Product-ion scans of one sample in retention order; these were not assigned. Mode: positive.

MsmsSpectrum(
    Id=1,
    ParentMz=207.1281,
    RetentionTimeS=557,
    mass_to_charge=np.array([83.061,124.087,148.084,150.067,164.091,165.115,166.077,166.101,178.133,190.097]),
    i=np.array([16.7,29.2,24.5,32.8,10.4,100.0,13.5,41.1,12.0,21.9])
)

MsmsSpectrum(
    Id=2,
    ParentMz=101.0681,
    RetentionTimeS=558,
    mass_to_charge=np.array([100.079,100.180,101.033,101.070]),
    i=np.array([16.9,6.1,4.3,100.0])
)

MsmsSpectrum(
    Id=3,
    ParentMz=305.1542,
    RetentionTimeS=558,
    mass_to_charge=np.array([109.077,113.056,160.072,185.060,213.238,227.128,240.225,249.087,257.135,271.973,280.842,303.135]),
    i=np.array([58.0,100.0,64.5,74.2,100.0,74.2,61.3,87.1,100.0,51.6,51.6,87.1])
)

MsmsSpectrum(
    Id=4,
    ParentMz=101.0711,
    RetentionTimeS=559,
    mass_to_charge=np.array([100.073,101.070]),
    i=np.array([32.7,100.0])
)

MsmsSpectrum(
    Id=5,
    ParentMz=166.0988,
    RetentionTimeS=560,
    mass_to_charge=np.array([84.040,85.038,124.087,125.064,125.089,139.122,143.973,148.087,150.094,166.098]),
    i=np.array([2.0,1.7,66.0,6.6,3.9,2.1,2.8,5.6,1.8,100.0])
)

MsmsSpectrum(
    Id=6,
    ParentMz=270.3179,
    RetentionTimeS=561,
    mass_to_charge=np.array([99.106,100.072,101.068,125.098,148.091,149.071,152.100,172.099,223.080,231.071,254.244,268.260,270.317]),
    i=np.array([4.6,6.5,4.8,3.6,3.2,3.1,4.6,4.1,3.9,5.1,4.6,4.1,100.0])
)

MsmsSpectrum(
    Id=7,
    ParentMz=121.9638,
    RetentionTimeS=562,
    mass_to_charge=np.array([79.052,82.066,103.956,121.967]),
    i=np.array([21.9,22.9,15.2,100.0])
)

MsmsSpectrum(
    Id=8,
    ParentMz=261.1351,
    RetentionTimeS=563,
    mass_to_charge=np.array([77.003,119.081,158.059,172.104,175.061,176.069,179.069,204.081,231.092,256.271]),
    i=np.array([31.4,25.7,42.9,32.9,100.0,42.9,50.0,35.7,34.3,65.7])
)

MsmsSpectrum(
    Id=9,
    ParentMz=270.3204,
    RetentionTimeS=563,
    mass_to_charge=np.array([83.062,124.073,147.091,148.071,152.002,156.011,173.081,209.155,221.107,230.149,270.317]),
    i=np.array([2.7,5.3,3.2,4.0,5.1,3.8,2.7,9.1,3.2,5.6,100.0])
)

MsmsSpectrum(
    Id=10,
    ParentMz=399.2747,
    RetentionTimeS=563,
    mass_to_charge=np.array([90.980,91.972,184.887,257.106,258.115,259.113,284.804,337.161,338.336,357.139,383.339,397.257,397.296,397.428,399.273]),
    i=np.array([12.4,10.3,7.9,8.9,13.7,7.9,8.6,7.9,8.2,6.5,7.2,8.2,19.9,6.2,100.0])
)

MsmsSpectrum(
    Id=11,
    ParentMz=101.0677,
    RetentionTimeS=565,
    mass_to_charge=np.array([100.075,101.071]),
    i=np.array([21.2,100.0])
)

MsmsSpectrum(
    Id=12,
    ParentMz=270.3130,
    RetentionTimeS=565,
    mass_to_charge=np.array([85.101,86.094,95.083,107.964,109.101,124.086,133.101,152.014,154.869,156.012,162.907,202.093,211.051,230.146,231.143,232.043,251.060,251.199,270.316]),
    i=np.array([17.1,5.2,6.0,4.9,7.0,6.5,7.0,11.7,4.9,5.7,6.0,6.0,13.2,7.5,5.5,6.8,9.6,7.8,100.0])
)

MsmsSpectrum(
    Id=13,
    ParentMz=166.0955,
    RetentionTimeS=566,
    mass_to_charge=np.array([83.058,84.043,123.078,124.086,125.078,125.105,147.089,149.109,162.978,166.097]),
    i=np.array([1.9,3.9,1.6,73.5,2.5,2.0,2.4,1.6,1.8,100.0])
)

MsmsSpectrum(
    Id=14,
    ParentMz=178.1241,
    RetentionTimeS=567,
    mass_to_charge=np.array([91.052,110.058,119.048,135.094,136.080,162.090,178.123]),
    i=np.array([15.2,8.9,15.8,8.9,6.0,5.1,100.0])
)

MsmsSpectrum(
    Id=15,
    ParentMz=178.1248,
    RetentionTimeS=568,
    mass_to_charge=np.array([119.050,137.065,145.091,150.057,156.030,178.123]),
    i=np.array([17.5,9.0,6.8,7.6,7.9,100.0])
)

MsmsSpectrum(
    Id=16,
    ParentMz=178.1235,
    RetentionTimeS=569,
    mass_to_charge=np.array([91.053,96.081,118.958,119.044,136.085,137.083,149.083,151.103,178.124]),
    i=np.array([7.1,6.1,6.6,6.1,6.4,8.8,4.2,5.1,100.0])
)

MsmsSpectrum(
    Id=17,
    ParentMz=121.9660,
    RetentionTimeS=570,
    mass_to_charge=np.array([93.069,95.059,121.965]),
    i=np.array([15.8,15.8,100.0])
)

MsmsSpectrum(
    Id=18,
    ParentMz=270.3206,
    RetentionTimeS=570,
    mass_to_charge=np.array([85.100,132.984,135.002,148.085,156.011,185.006,197.095,198.138,230.142,231.116,254.092]),
    i=np.array([100.0,28.0,36.0,21.3,38.6,34.7,22.7,48.0,64.0,25.3,44.0])
)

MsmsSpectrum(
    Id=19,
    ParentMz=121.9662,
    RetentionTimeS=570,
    mass_to_charge=np.array([80.936,103.954,106.064,121.965]),
    i=np.array([6.6,6.6,7.0,100.0])
)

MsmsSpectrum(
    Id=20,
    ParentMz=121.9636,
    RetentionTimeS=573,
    mass_to_charge=np.array([91.056,106.073,121.965]),
    i=np.array([7.0,8.5,100.0])
)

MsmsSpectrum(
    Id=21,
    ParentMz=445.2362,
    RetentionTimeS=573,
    mass_to_charge=np.array([85.101,107.968,165.088,169.119,203.107,208.891,231.142,275.155,276.988,277.137,297.229,299.143,344.262,399.239,399.266,400.236,442.387,443.200,443.275,443.331,445.240]),
    i=np.array([4.8,5.1,9.9,6.4,7.5,5.1,4.6,4.8,6.2,5.4,8.9,7.5,6.7,7.8,5.4,4.6,5.6,4.8,9.9,93.8,100.0])
)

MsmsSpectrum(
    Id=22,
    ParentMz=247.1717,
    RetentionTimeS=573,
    mass_to_charge=np.array([80.948,107.058,118.877,124.086,148.059,148.086,165.114,188.082,190.101,206.133]),
    i=np.array([3.7,3.6,3.0,100.0,2.8,12.6,10.4,3.0,3.3,9.3])
)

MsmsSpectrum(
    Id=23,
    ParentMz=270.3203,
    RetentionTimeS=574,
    mass_to_charge=np.array([85.100,90.977,95.090,107.914,115.000,169.195,174.858,184.086,230.139,254.124,270.316]),
    i=np.array([8.1,3.6,3.7,3.1,2.8,3.1,2.3,2.0,1.9,3.9,100.0])
)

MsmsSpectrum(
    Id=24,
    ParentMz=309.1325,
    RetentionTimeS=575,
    mass_to_charge=np.array([90.977,123.035,124.089,137.132,140.906,153.049,168.036,206.161,249.127,266.117,268.322,291.131,294.158,307.164,307.204]),
    i=np.array([65.9,43.9,56.1,70.8,46.4,43.9,51.2,87.8,63.4,61.0,78.1,51.2,41.5,48.8,100.0])
)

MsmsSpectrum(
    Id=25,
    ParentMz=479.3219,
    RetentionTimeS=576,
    mass_to_charge=np.array([80.944,98.981,101.069,124.941,132.985,138.908,151.077,168.036,186.997,287.145,296.983,308.994,311.137,312.136,326.347,429.303,431.342,432.314,435.359,477.296,477.344,479.320]),
    i=np.array([7.6,8.7,6.7,13.2,9.0,7.0,9.0,13.7,8.7,10.1,12.0,7.8,8.1,12.0,7.3,7.0,7.0,8.4,7.8,16.8,9.0,100.0])
)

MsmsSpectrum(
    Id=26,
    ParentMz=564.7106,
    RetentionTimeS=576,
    mass_to_charge=np.array([90.977,158.965,159.037,232.014,233.137,281.298,282.278,283.275,284.292,298.303,299.271,299.311,309.326,310.309,311.309,327.333,515.318,548.473,561.336,562.332,562.388,564.707]),
    i=np.array([7.0,6.8,6.1,9.8,7.0,23.2,100.0,13.9,8.6,5.7,5.5,18.6,28.2,49.8,8.4,13.6,11.8,5.9,24.1,22.5,9.5,16.4])
)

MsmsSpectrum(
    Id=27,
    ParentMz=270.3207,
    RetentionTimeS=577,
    mass_to_charge=np.array([132.982,140.050,148.085,157.061,170.071,187.123,210.198,213.104,225.998,228.095,230.086,231.125,244.225]),
    i=np.array([43.8,68.8,72.9,52.1,45.8,37.5,83.4,100.0,47.9,39.6,75.0,97.9,77.1])
)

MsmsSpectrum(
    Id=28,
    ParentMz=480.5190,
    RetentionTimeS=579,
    mass_to_charge=np.array([80.947,98.985,196.859,228.232,238.927,240.259,253.072,256.260,283.171,310.215,311.126,316.197,411.758,413.107,419.240,421.259,435.359,441.379,463.239,464.848,478.448,480.515]),
    i=np.array([4.7,3.9,2.6,5.0,3.3,2.5,2.9,7.0,2.6,2.5,3.7,2.5,2.6,3.1,3.7,2.6,2.5,2.9,2.5,4.3,4.7,100.0])
)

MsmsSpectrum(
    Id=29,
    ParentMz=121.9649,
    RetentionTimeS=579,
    mass_to_charge=np.array([82.064,91.054,121.966]),
    i=np.array([6.7,5.7,100.0])
)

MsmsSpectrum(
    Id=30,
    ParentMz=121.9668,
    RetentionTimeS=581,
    mass_to_charge=np.array([105.072,121.965]),
    i=np.array([6.6,100.0])
)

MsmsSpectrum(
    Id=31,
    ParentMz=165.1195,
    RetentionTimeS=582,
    mass_to_charge=np.array([82.026,82.065,83.058,84.043,120.078,124.087,125.066,125.089,126.063,148.083,148.881,149.071]),
    i=np.array([5.2,4.5,9.1,3.5,4.0,100.0,2.8,15.9,3.0,10.3,3.0,4.2])
)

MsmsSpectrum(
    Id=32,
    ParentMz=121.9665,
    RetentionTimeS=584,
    mass_to_charge=np.array([83.059,94.063,121.966]),
    i=np.array([4.9,3.7,100.0])
)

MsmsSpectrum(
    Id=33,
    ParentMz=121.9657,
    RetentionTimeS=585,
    mass_to_charge=np.array([98.948,105.069,121.966]),
    i=np.array([3.0,3.4,100.0])
)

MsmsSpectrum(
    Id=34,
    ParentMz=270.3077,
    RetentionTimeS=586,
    mass_to_charge=np.array([85.099,97.098,119.092,124.090,136.047,226.258,227.255,230.139]),
    i=np.array([46.4,44.9,60.9,37.7,31.9,42.0,33.3,100.0])
)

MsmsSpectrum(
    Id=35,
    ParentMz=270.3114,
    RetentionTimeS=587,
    mass_to_charge=np.array([87.976,102.067,148.075,170.117,179.101,184.087,199.079,201.000,203.077,229.148,230.058,230.135,254.250,268.258]),
    i=np.array([75.0,77.8,69.4,52.8,97.2,72.2,69.4,55.6,55.6,100.0,94.4,80.5,69.4,52.8])
)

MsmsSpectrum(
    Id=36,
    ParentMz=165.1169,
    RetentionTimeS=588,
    mass_to_charge=np.array([83.058,122.068,123.088,124.085,125.072,148.086,149.090]),
    i=np.array([11.7,6.4,21.1,100.0,8.3,16.6,11.3])
)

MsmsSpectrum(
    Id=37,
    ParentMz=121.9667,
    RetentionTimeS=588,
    mass_to_charge=np.array([121.061,121.965,122.072,122.094]),
    i=np.array([8.4,100.0,15.9,11.5])
)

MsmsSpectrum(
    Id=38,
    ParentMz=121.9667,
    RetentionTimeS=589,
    mass_to_charge=np.array([83.058,93.068,98.950,120.080,121.966]),
    i=np.array([3.2,2.6,2.8,2.5,100.0])
)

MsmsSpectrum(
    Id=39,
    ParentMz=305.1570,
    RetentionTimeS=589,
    mass_to_charge=np.array([80.948,87.977,91.054,104.009,113.057,138.903,162.100,178.084,190.016,212.237,272.745,303.145,305.155]),
    i=np.array([17.8,6.6,10.8,4.8,5.1,4.8,4.6,5.1,5.7,8.8,4.8,14.5,100.0])
)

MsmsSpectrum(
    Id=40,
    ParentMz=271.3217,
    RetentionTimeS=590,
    mass_to_charge=np.array([135.003,143.021,204.988,212.095,220.876,230.140,231.124,254.211,271.323]),
    i=np.array([13.0,10.8,11.3,11.3,13.5,29.2,11.3,10.8,100.0])
)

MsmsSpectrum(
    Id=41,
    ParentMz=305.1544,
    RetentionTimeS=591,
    mass_to_charge=np.array([80.948,91.053,113.057,114.059,148.056,151.013,155.967,190.016,212.231,222.110,227.873,228.962,245.162,257.125,266.988,286.137,302.833,303.145,303.312,305.157]),
    i=np.array([3.3,10.9,3.0,2.3,3.0,2.4,3.3,5.3,7.2,3.0,3.2,3.4,3.9,4.6,2.7,2.6,4.6,12.2,9.1,100.0])
)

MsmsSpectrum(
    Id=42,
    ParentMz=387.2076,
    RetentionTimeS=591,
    mass_to_charge=np.array([82.943,90.974,103.951,119.084,142.933,216.922,218.922,219.093,226.954,283.158,287.132,341.191,385.223,385.254,385.301]),
    i=np.array([32.1,15.1,28.3,17.9,15.1,35.8,19.8,15.1,28.3,21.7,17.9,50.0,20.8,100.0,42.4])
)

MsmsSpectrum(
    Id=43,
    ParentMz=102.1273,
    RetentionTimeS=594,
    mass_to_charge=np.array([101.070,102.071,102.128]),
    i=np.array([100.0,11.2,64.3])
)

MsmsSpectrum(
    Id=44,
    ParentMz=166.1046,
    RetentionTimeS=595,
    mass_to_charge=np.array([80.950,83.059,84.044,98.059,107.003,123.074,124.087,125.074,126.082,135.087,148.084]),
    i=np.array([6.4,9.2,8.3,4.1,2.6,2.4,100.0,9.1,2.7,3.4,10.1])
)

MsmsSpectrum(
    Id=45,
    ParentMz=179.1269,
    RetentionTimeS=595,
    mass_to_charge=np.array([91.054,119.049,137.096,161.107,179.125]),
    i=np.array([29.3,69.9,24.1,19.6,100.0])
)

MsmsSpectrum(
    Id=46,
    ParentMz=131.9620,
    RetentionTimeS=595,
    mass_to_charge=np.array([86.095,121.965,122.968]),
    i=np.array([38.0,100.0,5.0])
)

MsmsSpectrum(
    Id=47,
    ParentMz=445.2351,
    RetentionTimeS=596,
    mass_to_charge=np.array([87.044,87.979,90.975,123.054,124.087,135.078,140.970,169.024,265.114,378.996,400.233,400.257,407.984,427.361,443.234,443.300,443.335,445.239]),
    i=np.array([9.6,14.0,10.3,10.3,11.6,9.6,9.6,8.6,7.9,6.2,5.8,8.9,8.6,5.5,8.2,55.5,72.9,100.0])
)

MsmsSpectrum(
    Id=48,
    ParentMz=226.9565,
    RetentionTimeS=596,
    mass_to_charge=np.array([90.976,93.067,97.097,129.041,158.965,182.898,184.208]),
    i=np.array([100.0,6.4,12.8,8.6,13.6,5.1,39.8])
)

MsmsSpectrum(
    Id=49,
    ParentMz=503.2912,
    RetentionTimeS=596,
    mass_to_charge=np.array([124.081,157.038,168.037,202.896,257.186,259.127,268.999,295.897,300.982,341.150,343.237,357.149,369.005,436.920,437.217,457.276,458.277,500.364,501.181,501.336,501.395,503.288]),
    i=np.array([6.0,7.9,8.5,9.4,10.1,10.1,6.0,7.9,9.1,6.0,6.0,9.4,15.7,7.2,6.0,18.9,6.0,6.0,6.9,27.4,6.0,100.0])
)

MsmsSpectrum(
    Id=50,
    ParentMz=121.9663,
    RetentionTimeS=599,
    mass_to_charge=np.array([98.947,121.966]),
    i=np.array([2.5,100.0])
)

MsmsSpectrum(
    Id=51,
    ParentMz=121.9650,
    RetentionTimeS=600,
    mass_to_charge=np.array([107.059,107.074,121.966]),
    i=np.array([2.3,2.6,100.0])
)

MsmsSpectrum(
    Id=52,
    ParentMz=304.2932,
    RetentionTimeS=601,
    mass_to_charge=np.array([82.945,87.976,91.055,107.966,138.910,151.010,170.032,190.020,212.240,218.026,218.939,277.159,289.036,302.283,302.306,304.296]),
    i=np.array([12.6,12.2,15.9,10.3,10.7,9.3,28.0,24.3,10.7,9.3,10.7,9.3,8.4,18.7,20.6,100.0])
)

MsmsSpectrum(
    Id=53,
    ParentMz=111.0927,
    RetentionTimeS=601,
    mass_to_charge=np.array([93.558,111.092]),
    i=np.array([10.5,100.0])
)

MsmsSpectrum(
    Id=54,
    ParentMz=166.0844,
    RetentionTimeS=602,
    mass_to_charge=np.array([83.060,84.043,109.080,124.086,125.082,148.079,149.091]),
    i=np.array([2.9,3.6,3.0,100.0,3.9,3.8,2.1])
)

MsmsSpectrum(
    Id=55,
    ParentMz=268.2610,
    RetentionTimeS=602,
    mass_to_charge=np.array([85.102,96.921,194.111,209.223,226.257,250.965,265.887,268.264]),
    i=np.array([68.5,13.4,14.8,11.4,26.2,14.1,10.7,100.0])
)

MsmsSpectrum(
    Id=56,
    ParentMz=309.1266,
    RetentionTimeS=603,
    mass_to_charge=np.array([82.946,97.102,106.950,109.100,111.116,121.078,140.904,172.979,195.161,203.879,228.019,233.227,243.011,250.068,267.144,268.292,289.130,290.222,307.139,307.174,307.277,309.131]),
    i=np.array([6.1,9.0,6.1,6.4,7.4,6.4,8.2,12.2,6.9,5.6,5.6,5.6,6.1,9.0,6.6,5.3,12.2,6.9,7.7,10.9,6.9,100.0])
)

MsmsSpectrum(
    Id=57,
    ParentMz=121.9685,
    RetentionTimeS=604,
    mass_to_charge=np.array([103.955,121.965]),
    i=np.array([2.2,100.0])
)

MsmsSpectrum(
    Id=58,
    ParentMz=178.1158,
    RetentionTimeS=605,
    mass_to_charge=np.array([119.049,120.054,123.097,139.079,160.051]),
    i=np.array([100.0,28.6,30.5,23.8,17.2])
)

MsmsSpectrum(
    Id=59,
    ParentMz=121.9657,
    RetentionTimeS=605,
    mass_to_charge=np.array([103.956,121.965]),
    i=np.array([3.3,100.0])
)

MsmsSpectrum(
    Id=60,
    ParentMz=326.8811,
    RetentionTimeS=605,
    mass_to_charge=np.array([87.980,90.976,108.994,138.994,158.964,190.904,190.973,259.008,281.101,283.149,284.975,286.986,325.173,325.328]),
    i=np.array([4.6,100.0,11.2,4.1,36.3,7.1,8.2,10.5,4.6,6.8,7.1,5.0,7.1,4.8])
)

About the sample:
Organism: Homo sapiens
Instrument: maXis impact HD
Preparation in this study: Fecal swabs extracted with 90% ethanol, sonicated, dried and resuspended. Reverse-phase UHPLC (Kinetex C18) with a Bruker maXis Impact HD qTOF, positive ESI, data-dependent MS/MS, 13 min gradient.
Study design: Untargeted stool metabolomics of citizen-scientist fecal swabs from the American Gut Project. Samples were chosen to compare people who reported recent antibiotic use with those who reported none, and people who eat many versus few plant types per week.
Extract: 90% ethanol-water
Material: stool (fecal swab)
Method: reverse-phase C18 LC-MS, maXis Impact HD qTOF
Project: American Gut Phase 1 - Metabolomics
Repository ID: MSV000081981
